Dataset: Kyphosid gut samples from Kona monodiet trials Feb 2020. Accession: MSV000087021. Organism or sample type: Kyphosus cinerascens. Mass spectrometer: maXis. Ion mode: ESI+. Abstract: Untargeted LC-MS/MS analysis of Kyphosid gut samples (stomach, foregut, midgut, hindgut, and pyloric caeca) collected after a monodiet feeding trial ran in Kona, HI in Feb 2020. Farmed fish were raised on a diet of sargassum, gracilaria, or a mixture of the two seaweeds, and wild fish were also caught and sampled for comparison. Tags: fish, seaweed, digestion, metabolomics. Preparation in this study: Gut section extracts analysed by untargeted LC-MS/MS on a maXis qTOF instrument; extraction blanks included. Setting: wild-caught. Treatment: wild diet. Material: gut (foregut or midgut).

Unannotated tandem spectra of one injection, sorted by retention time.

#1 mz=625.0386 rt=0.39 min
(331.953, 1.7), (351.961, 1.2), (393.971, 3.1), (413.978, 2.3), (415.972, 2.0), (455.987, 2.8), (475.994, 2.8), (477.989, 5.3), (540.006, 14.1), (541.010, 2.1), (558.016, 3.9), (622.029, 100.0), (623.031, 17.8)

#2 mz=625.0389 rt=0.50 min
(289.943, 1.2), (331.953, 1.7), (351.961, 1.2), (393.970, 3.0), (413.977, 2.0), (415.972, 1.9), (455.986, 3.1), (475.993, 3.0), (477.990, 5.2), (540.005, 12.6), (541.009, 1.8), (558.017, 4.3), (622.029, 100.0), (623.032, 18.4)

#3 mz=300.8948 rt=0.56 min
(110.072, 5.4), (120.004, 11.1), (134.018, 7.5), (164.029, 16.2), (164.920, 100.0), (166.917, 4.5), (169.094, 4.3), (169.987, 14.0), (186.911, 4.1), (190.050, 4.6), (191.041, 7.3), (191.076, 6.4), (198.973, 4.2), (214.007, 4.8)

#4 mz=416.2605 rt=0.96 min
(86.098, 10.9), (132.103, 5.5), (172.081, 8.1), (239.160, 6.2), (257.170, 6.9), (275.181, 18.1), (285.166, 41.7), (286.166, 13.3), (287.161, 6.9), (303.176, 100.0), (304.178, 23.7), (305.176, 17.4), (319.155, 8.8), (321.187, 25.8)

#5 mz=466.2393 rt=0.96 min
(86.098, 16.7), (132.102, 37.6), (136.075, 18.3), (152.057, 30.7), (165.055, 25.7), (182.080, 15.1), (285.164, 14.8), (303.176, 49.1), (310.151, 21.4), (335.145, 52.1), (336.132, 35.4), (353.155, 100.0), (354.157, 35.6), (355.152, 17.9)

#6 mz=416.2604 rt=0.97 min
(86.098, 17.3), (132.102, 9.1), (172.082, 14.8), (190.092, 7.9), (275.181, 20.0), (276.182, 7.9), (285.166, 44.3), (286.164, 14.0), (287.163, 7.9), (303.177, 100.0), (304.178, 28.4), (305.175, 15.2), (319.154, 11.5), (321.187, 23.6)

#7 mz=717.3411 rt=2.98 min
(147.113, 7.4), (186.121, 4.8), (226.080, 6.0), (229.081, 21.8), (244.091, 10.7), (258.146, 7.4), (276.154, 13.7), (298.101, 4.5), (343.126, 42.5), (397.172, 7.3), (414.198, 6.6), (442.195, 10.0), (489.268, 9.1), (717.342, 100.0)

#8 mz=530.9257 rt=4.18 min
(86.097, 18.8), (122.027, 41.7), (130.050, 22.8), (185.129, 20.0), (187.145, 28.0), (188.037, 17.2), (215.139, 17.2), (234.042, 10.0), (251.068, 17.0), (268.166, 12.8), (278.865, 58.3), (280.863, 100.0), (282.860, 47.2), (286.179, 8.9)

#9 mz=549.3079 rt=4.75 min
(86.098, 2.6), (104.108, 2.3), (125.001, 2.8), (145.102, 1.3), (159.118, 1.8), (184.073, 100.0), (185.076, 3.7), (379.296, 2.6), (397.311, 17.1), (398.315, 5.7), (415.322, 13.2), (416.326, 3.7), (433.330, 3.1), (532.299, 1.6)

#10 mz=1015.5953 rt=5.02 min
(337.252, 15.2), (338.256, 4.0), (462.267, 100.0), (463.270, 28.7), (464.278, 18.2), (465.284, 4.9), (480.277, 41.3), (481.281, 12.1), (482.282, 3.9), (498.288, 24.9), (499.291, 7.5), (516.299, 9.5), (522.286, 3.5), (538.281, 4.2)

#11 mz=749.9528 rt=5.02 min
(126.022, 5.8), (201.164, 5.5), (208.064, 5.4), (215.179, 4.1), (321.258, 3.5), (337.252, 3.1), (339.268, 10.9), (450.267, 9.7), (462.267, 9.4), (463.270, 3.0), (464.282, 100.0), (465.286, 29.5), (466.284, 9.1), (482.293, 3.0)

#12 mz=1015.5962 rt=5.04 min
(337.253, 15.0), (338.256, 3.7), (462.268, 100.0), (463.270, 29.0), (464.278, 19.3), (465.284, 5.2), (480.278, 41.6), (481.281, 11.7), (482.282, 3.8), (498.288, 26.1), (499.290, 7.6), (516.299, 9.3), (522.285, 5.5), (538.281, 4.9)

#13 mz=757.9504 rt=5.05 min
(126.022, 7.8), (208.064, 7.0), (319.241, 5.7), (337.253, 20.0), (339.267, 8.9), (462.267, 68.1), (463.270, 22.6), (464.282, 100.0), (465.285, 31.8), (466.284, 8.5), (480.277, 14.3), (486.265, 9.6), (498.287, 5.9), (522.286, 6.7)

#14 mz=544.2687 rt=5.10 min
(86.098, 1.0), (133.102, 1.1), (138.022, 2.0), (170.047, 8.2), (172.042, 1.0), (184.073, 1.6), (201.164, 1.1), (235.129, 1.1), (255.206, 1.1), (339.269, 2.6), (397.310, 1.5), (508.313, 3.1), (542.253, 13.1), (544.267, 100.0)

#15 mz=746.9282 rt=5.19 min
(126.022, 31.9), (208.063, 3.1), (319.244, 3.8), (337.253, 13.9), (338.256, 4.9), (355.265, 23.1), (356.267, 5.0), (462.269, 18.7), (480.277, 100.0), (481.280, 26.6), (482.279, 8.8), (498.288, 15.8), (499.292, 5.8), (542.249, 7.1)

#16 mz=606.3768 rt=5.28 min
(86.097, 3.3), (104.108, 30.8), (105.111, 1.8), (125.000, 2.1), (184.073, 100.0), (185.077, 6.2), (258.110, 2.2), (331.263, 5.3), (570.355, 4.3), (571.359, 1.5), (588.366, 42.9), (589.369, 16.3), (590.372, 3.3), (606.375, 6.3)

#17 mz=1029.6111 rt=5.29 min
(156.033, 3.9), (339.268, 3.5), (464.283, 36.5), (465.286, 11.3), (466.285, 3.5), (482.293, 5.7), (494.293, 100.0), (495.297, 30.2), (496.295, 9.1), (512.304, 19.8), (513.307, 6.4), (522.286, 3.9), (530.314, 9.2), (531.317, 3.0)

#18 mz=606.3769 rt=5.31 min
(86.098, 3.7), (104.108, 30.6), (105.111, 1.7), (125.000, 2.7), (184.073, 100.0), (185.076, 7.1), (258.110, 3.3), (303.266, 1.6), (331.264, 4.5), (570.356, 3.4), (588.366, 36.5), (589.368, 12.1), (590.372, 2.0), (606.374, 4.2)

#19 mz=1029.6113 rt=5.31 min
(156.033, 4.0), (339.269, 4.1), (464.283, 42.4), (465.286, 12.8), (466.284, 3.9), (482.294, 5.7), (494.293, 100.0), (495.297, 28.1), (496.294, 7.2), (512.304, 18.3), (513.307, 6.0), (522.286, 6.1), (530.313, 7.5), (552.296, 2.6)

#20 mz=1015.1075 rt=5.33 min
(464.283, 100.0), (465.286, 40.6), (466.284, 13.2), (478.298, 6.4), (482.294, 16.9), (483.296, 7.5), (486.265, 15.0), (487.267, 6.5), (494.294, 18.2), (504.276, 16.0), (505.279, 7.7), (522.286, 51.4), (523.288, 21.8), (524.287, 9.0)

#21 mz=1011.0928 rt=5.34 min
(464.283, 100.0), (465.286, 29.1), (466.285, 8.0), (478.297, 3.9), (482.293, 18.0), (483.296, 6.1), (486.265, 15.8), (487.269, 4.6), (500.303, 5.0), (504.276, 23.8), (505.279, 6.8), (522.286, 81.0), (523.288, 23.5), (524.286, 6.8)

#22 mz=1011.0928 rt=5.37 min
(464.283, 100.0), (465.286, 27.5), (466.286, 8.6), (478.299, 3.2), (482.293, 18.0), (483.296, 5.6), (486.265, 17.8), (487.268, 4.3), (500.304, 5.1), (504.275, 21.7), (505.280, 6.6), (522.286, 80.3), (523.289, 22.6), (524.287, 7.9)

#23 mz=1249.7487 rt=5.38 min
(339.270, 1.3), (464.283, 100.0), (465.286, 28.8), (466.284, 8.4), (467.285, 1.6), (482.293, 31.9), (483.296, 9.4), (484.294, 2.7), (500.304, 10.9), (501.306, 3.3), (981.590, 1.7), (999.600, 11.7), (1000.604, 7.1), (1001.603, 3.6)

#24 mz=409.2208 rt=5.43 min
(119.085, 8.0), (123.081, 16.9), (143.088, 5.1), (184.073, 4.8), (195.116, 4.6), (275.162, 4.9), (275.199, 7.3), (407.300, 5.3), (409.217, 100.0)

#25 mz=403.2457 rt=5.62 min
(117.072, 3.6), (129.104, 3.9), (130.086, 6.9), (147.114, 4.9), (149.134, 3.3), (401.229, 18.2), (403.245, 100.0)

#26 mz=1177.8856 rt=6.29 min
(339.268, 3.8), (357.279, 100.0), (358.282, 25.0), (359.286, 3.6), (375.289, 10.1), (376.292, 2.9), (393.299, 1.4), (785.591, 1.7)

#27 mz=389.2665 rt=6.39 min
(86.097, 5.6), (371.259, 8.4), (387.249, 12.4), (389.267, 100.0)

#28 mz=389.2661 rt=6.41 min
(371.254, 16.3), (372.260, 2.5), (389.264, 100.0)

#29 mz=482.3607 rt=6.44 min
(86.098, 10.3), (104.108, 100.0), (105.111, 7.4), (125.000, 24.9), (126.021, 3.9), (184.073, 85.0), (185.075, 4.2), (411.246, 3.0), (437.264, 7.1), (438.264, 3.9), (461.286, 2.9), (479.297, 4.4), (480.340, 6.2), (482.361, 39.0)

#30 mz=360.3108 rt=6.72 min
(104.968, 9.5), (109.102, 10.1), (252.267, 15.1), (254.286, 10.3), (264.271, 57.4), (265.268, 21.9), (270.281, 10.2), (282.278, 100.0), (283.282, 20.3), (300.288, 21.3), (324.287, 9.6), (340.357, 9.3), (342.300, 11.9), (358.369, 44.4)

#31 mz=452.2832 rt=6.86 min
(102.056, 9.1), (105.071, 9.1), (131.087, 8.0), (145.102, 10.5), (147.116, 7.4), (149.026, 37.5), (156.069, 17.8), (161.134, 7.2), (166.053, 70.3), (167.055, 11.0), (269.224, 8.0), (342.280, 7.2), (388.285, 100.0), (389.288, 30.3)

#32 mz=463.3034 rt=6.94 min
(81.071, 2.4), (129.065, 2.2), (130.049, 3.5), (131.085, 2.3), (133.100, 2.3), (147.117, 3.1), (201.163, 2.7), (445.293, 60.8), (446.296, 19.9), (447.294, 5.2), (460.339, 100.0), (461.294, 4.1), (461.343, 46.4), (463.303, 30.4)

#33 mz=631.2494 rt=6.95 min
(104.993, 7.2), (116.993, 7.8), (132.989, 2.0), (153.019, 31.2), (205.048, 4.6), (221.003, 34.1), (222.006, 3.7), (243.212, 2.2), (435.252, 2.9), (455.217, 100.0), (456.220, 23.3), (457.222, 4.6), (559.228, 2.2), (631.248, 38.8)

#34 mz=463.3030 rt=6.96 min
(119.086, 1.9), (120.081, 4.0), (130.052, 8.0), (147.076, 2.9), (161.131, 1.8), (215.176, 2.4), (445.292, 38.3), (446.295, 12.2), (447.298, 2.0), (460.340, 100.0), (461.294, 2.9), (461.344, 53.7), (463.302, 23.3)

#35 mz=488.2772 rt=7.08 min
(88.077, 4.6), (204.064, 12.4), (205.065, 5.6), (325.213, 5.6), (472.278, 6.1), (486.255, 5.2), (488.275, 100.0)

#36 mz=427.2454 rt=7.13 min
(95.087, 4.7), (109.102, 4.8), (133.103, 4.8), (135.118, 5.4), (147.119, 4.5), (159.118, 5.7), (161.132, 3.8), (173.130, 7.0), (211.146, 6.5), (307.202, 33.9), (308.208, 14.5), (367.223, 100.0), (368.227, 29.4), (425.315, 5.0)

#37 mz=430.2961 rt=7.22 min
(90.980, 7.2), (131.087, 8.7), (149.027, 20.8), (158.961, 6.9), (166.055, 45.8), (171.117, 5.4), (320.296, 22.2), (363.214, 17.9), (366.299, 100.0), (367.226, 20.6), (367.304, 17.6), (368.228, 18.1), (428.283, 7.0), (428.390, 14.1)

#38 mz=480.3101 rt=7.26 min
(91.054, 8.3), (104.108, 32.3), (123.045, 15.1), (125.000, 17.1), (131.087, 9.4), (133.102, 11.2), (136.076, 100.0), (137.079, 10.3), (145.101, 11.0), (147.043, 15.3), (165.055, 81.5), (166.060, 18.3), (182.081, 41.6), (184.073, 43.4)

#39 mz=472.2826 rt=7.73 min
(136.075, 0.8), (142.063, 1.4), (182.083, 0.8), (188.068, 20.3), (189.071, 1.3), (197.078, 0.6), (325.212, 4.9), (326.214, 1.0), (469.314, 0.9), (470.263, 10.0), (470.345, 0.8), (472.282, 100.0)

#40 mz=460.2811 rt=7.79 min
(123.041, 4.6), (131.090, 4.2), (150.058, 5.1), (172.039, 14.5), (327.228, 5.2), (371.182, 6.1), (446.292, 5.6), (458.269, 96.0), (460.279, 100.0)

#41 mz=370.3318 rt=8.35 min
(86.098, 100.0), (87.099, 10.9), (95.087, 10.8), (109.101, 7.2), (132.102, 94.4), (368.428, 5.4)

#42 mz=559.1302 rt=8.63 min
(377.205, 3.5), (377.242, 3.3), (486.427, 4.6), (559.131, 100.0)

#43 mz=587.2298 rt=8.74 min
(482.210, 4.9), (483.219, 13.2), (484.225, 9.2), (485.230, 7.5), (511.213, 17.1), (512.212, 6.1), (513.228, 7.1), (527.207, 11.0), (528.214, 5.2), (529.223, 5.7), (543.239, 12.5), (544.244, 5.5), (545.251, 5.1), (587.229, 100.0)

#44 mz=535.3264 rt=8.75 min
(282.283, 9.8), (447.217, 7.9), (489.230, 15.1), (507.277, 11.6), (508.284, 8.3), (515.246, 7.1), (532.416, 12.6), (533.263, 15.0), (535.320, 100.0)

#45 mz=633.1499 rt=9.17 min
(184.888, 1.6), (321.243, 1.7), (357.060, 2.8), (464.279, 1.9), (554.323, 2.4), (630.459, 1.7), (633.150, 100.0)

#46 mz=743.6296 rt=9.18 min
(116.072, 7.4), (184.072, 5.9), (200.951, 3.8), (247.244, 3.9), (265.249, 2.9), (380.317, 43.7), (381.317, 13.5), (382.317, 2.9), (439.391, 7.4), (708.476, 2.9), (741.610, 7.7), (743.629, 100.0)

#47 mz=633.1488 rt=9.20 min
(145.049, 6.8), (184.891, 8.5), (633.148, 100.0)

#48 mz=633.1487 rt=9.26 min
(145.050, 5.8), (158.962, 7.2), (184.888, 6.5), (349.270, 5.5), (357.072, 6.1), (554.320, 5.4), (630.276, 74.6), (631.280, 26.1), (633.149, 100.0)

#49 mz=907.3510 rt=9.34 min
(515.199, 1.0), (907.351, 100.0)

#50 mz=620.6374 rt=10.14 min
(284.813, 5.7), (287.947, 4.4), (289.946, 4.8), (331.955, 11.9), (351.962, 6.2), (393.971, 21.2), (413.977, 13.5), (415.972, 13.2), (455.988, 13.2), (475.992, 20.0), (477.989, 31.8), (540.006, 100.0), (541.009, 11.7), (558.018, 36.9)

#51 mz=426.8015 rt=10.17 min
(90.977, 8.5), (131.085, 7.7), (137.097, 9.2), (149.096, 10.5), (163.112, 17.2), (165.090, 100.0), (166.097, 5.5), (175.112, 11.5), (177.089, 17.1), (177.123, 6.1), (184.889, 9.2), (191.105, 17.5), (205.124, 14.7), (219.137, 11.5)

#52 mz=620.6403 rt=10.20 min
(284.816, 7.2), (291.939, 7.1), (331.954, 13.5), (351.960, 6.3), (393.969, 22.7), (413.979, 15.8), (415.973, 12.0), (455.988, 24.8), (457.983, 6.8), (475.996, 22.7), (477.990, 39.4), (540.006, 100.0), (541.009, 15.3), (558.017, 30.9)

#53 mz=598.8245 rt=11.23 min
(90.978, 34.9), (158.964, 76.9), (159.968, 2.8), (184.890, 2.2), (200.953, 4.4), (226.951, 100.0), (227.956, 6.7), (294.939, 3.2), (312.327, 2.2), (324.896, 4.1), (343.218, 2.2), (596.600, 3.1)

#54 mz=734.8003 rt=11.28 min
(90.977, 8.7), (158.965, 35.8), (200.951, 3.2), (226.952, 100.0), (227.952, 3.1), (269.996, 1.7), (294.940, 7.3), (324.902, 1.7), (362.925, 12.6), (392.883, 1.7), (430.915, 2.8), (598.517, 3.0), (673.490, 1.7), (691.509, 2.3)

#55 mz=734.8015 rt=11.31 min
(90.977, 6.4), (158.964, 25.6), (200.955, 2.5), (226.951, 100.0), (227.956, 5.8), (256.965, 1.6), (294.937, 2.7), (362.928, 17.6), (430.910, 4.3), (598.522, 1.7), (673.500, 2.6), (691.511, 2.8)

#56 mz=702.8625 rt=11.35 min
(90.978, 10.6), (158.964, 31.2), (162.050, 2.3), (175.034, 2.0), (200.952, 4.7), (226.950, 100.0), (227.954, 6.3), (294.938, 4.4), (362.925, 13.7), (430.912, 3.6)

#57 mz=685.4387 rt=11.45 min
(90.976, 1.4), (158.964, 5.2), (175.035, 1.4), (200.952, 1.4), (216.922, 1.1), (226.951, 6.3), (252.969, 1.2), (311.010, 1.2), (347.093, 1.8), (683.440, 1.2), (683.644, 1.4), (685.437, 100.0)

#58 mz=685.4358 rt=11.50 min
(226.950, 0.8), (685.436, 100.0)

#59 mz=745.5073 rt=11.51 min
(83.062, 100.0), (84.065, 9.3), (90.979, 12.1), (158.964, 20.9), (176.064, 4.6), (200.952, 62.6), (216.925, 5.6), (226.951, 38.0), (270.977, 19.1), (336.929, 19.3), (338.936, 5.0), (362.931, 5.1), (685.436, 8.6), (743.645, 4.7)

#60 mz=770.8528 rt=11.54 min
(90.977, 5.2), (158.964, 20.1), (176.067, 1.2), (200.952, 3.1), (226.951, 100.0), (227.954, 5.5), (228.953, 1.5), (294.938, 10.3), (298.017, 1.3), (362.927, 21.6), (363.936, 1.8), (430.913, 13.8), (431.917, 2.2), (498.901, 1.7)

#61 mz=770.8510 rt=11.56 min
(90.978, 3.9), (123.043, 1.1), (158.964, 17.1), (200.952, 4.8), (216.924, 1.0), (226.951, 100.0), (227.955, 4.8), (264.268, 1.0), (294.939, 6.6), (298.020, 1.6), (362.925, 21.9), (363.933, 2.1), (430.913, 10.9), (498.904, 2.5)

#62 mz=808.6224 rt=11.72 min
(90.978, 5.5), (158.965, 12.5), (200.951, 5.5), (216.923, 4.6), (226.951, 36.4), (294.944, 4.1), (336.927, 4.1), (362.920, 6.0), (430.907, 6.2), (454.956, 2.4), (808.629, 100.0)

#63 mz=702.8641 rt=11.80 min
(90.978, 6.0), (158.964, 30.6), (162.052, 1.0), (200.953, 1.8), (226.952, 100.0), (227.955, 4.4), (294.940, 6.1), (362.926, 15.2), (363.929, 1.3), (430.914, 5.1)

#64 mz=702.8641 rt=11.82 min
(90.978, 7.6), (158.965, 27.0), (159.968, 1.2), (200.952, 1.2), (226.952, 100.0), (227.955, 3.1), (294.939, 3.1), (362.926, 14.3), (430.914, 5.0)

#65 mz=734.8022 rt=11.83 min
(90.978, 6.6), (158.964, 24.6), (200.955, 2.5), (216.925, 1.1), (226.951, 100.0), (227.960, 2.4), (228.954, 1.2), (256.961, 1.2), (294.941, 4.9), (362.928, 13.8), (430.912, 7.1), (498.909, 1.8), (673.497, 2.5), (691.516, 1.6)

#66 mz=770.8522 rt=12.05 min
(90.978, 4.8), (158.965, 14.5), (200.953, 1.6), (226.951, 100.0), (227.954, 3.6), (228.953, 1.5), (294.939, 6.7), (298.022, 1.4), (362.926, 22.2), (363.929, 2.0), (430.913, 11.9), (431.914, 1.5), (498.900, 1.1)

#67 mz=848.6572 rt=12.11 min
(90.978, 1.2), (158.964, 4.9), (200.951, 1.9), (226.951, 17.3), (294.940, 1.5), (362.924, 1.8), (430.915, 3.6), (846.638, 1.9), (848.659, 100.0)

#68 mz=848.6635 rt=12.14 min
(90.979, 3.1), (158.964, 4.5), (200.951, 5.3), (226.952, 21.1), (240.965, 2.0), (312.037, 1.8), (336.930, 2.2), (362.926, 5.0), (430.911, 1.8), (498.906, 1.7), (848.659, 100.0)

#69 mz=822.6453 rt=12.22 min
(90.979, 2.4), (158.964, 7.9), (216.926, 1.2), (226.951, 23.3), (228.958, 1.0), (240.973, 1.1), (264.269, 2.1), (336.928, 1.5), (352.894, 1.6), (362.924, 4.7), (430.915, 4.4), (566.884, 1.8), (822.643, 100.0)

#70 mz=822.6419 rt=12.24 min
(158.963, 3.8), (200.960, 1.5), (216.922, 1.6), (226.952, 20.2), (252.267, 1.4), (264.269, 2.2), (336.925, 1.4), (362.925, 5.5), (379.919, 1.0), (404.924, 1.5), (430.915, 4.5), (498.894, 0.9), (686.440, 0.9), (822.644, 100.0)

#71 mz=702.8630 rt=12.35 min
(90.978, 7.3), (158.965, 29.0), (200.952, 3.9), (226.951, 100.0), (227.955, 3.5), (294.939, 5.7), (336.926, 1.8), (362.925, 10.9), (430.914, 5.1)

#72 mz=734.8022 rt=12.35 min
(90.978, 10.4), (158.965, 24.9), (200.952, 4.1), (216.921, 1.7), (226.951, 100.0), (227.956, 2.9), (228.957, 2.2), (294.939, 5.1), (336.927, 2.7), (347.096, 1.7), (362.926, 11.7), (392.883, 1.8), (430.913, 6.5), (673.501, 2.3)

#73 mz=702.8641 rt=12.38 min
(90.978, 4.6), (158.964, 20.2), (200.951, 2.0), (226.951, 100.0), (227.957, 5.3), (294.939, 5.8), (300.901, 1.3), (328.009, 1.3), (362.927, 14.3), (363.934, 2.5), (430.910, 3.5), (498.902, 1.4), (632.564, 1.4)

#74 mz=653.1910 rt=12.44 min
(90.978, 16.6), (158.964, 38.3), (174.951, 25.2), (200.952, 100.0), (226.952, 81.2), (310.927, 26.7), (336.927, 49.1), (347.095, 18.1), (362.927, 13.8), (378.919, 12.6), (404.914, 22.7), (472.903, 12.9), (533.265, 21.2), (653.189, 81.2)

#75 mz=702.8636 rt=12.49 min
(90.977, 5.3), (158.964, 24.0), (226.951, 100.0), (227.955, 4.6), (294.939, 5.5), (362.926, 16.2), (363.932, 1.0), (430.913, 5.8)

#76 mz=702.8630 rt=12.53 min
(90.978, 6.5), (158.964, 26.8), (200.951, 1.7), (226.952, 100.0), (227.953, 3.3), (291.902, 1.4), (294.940, 3.3), (362.852, 1.3), (362.928, 14.0), (430.913, 5.1)
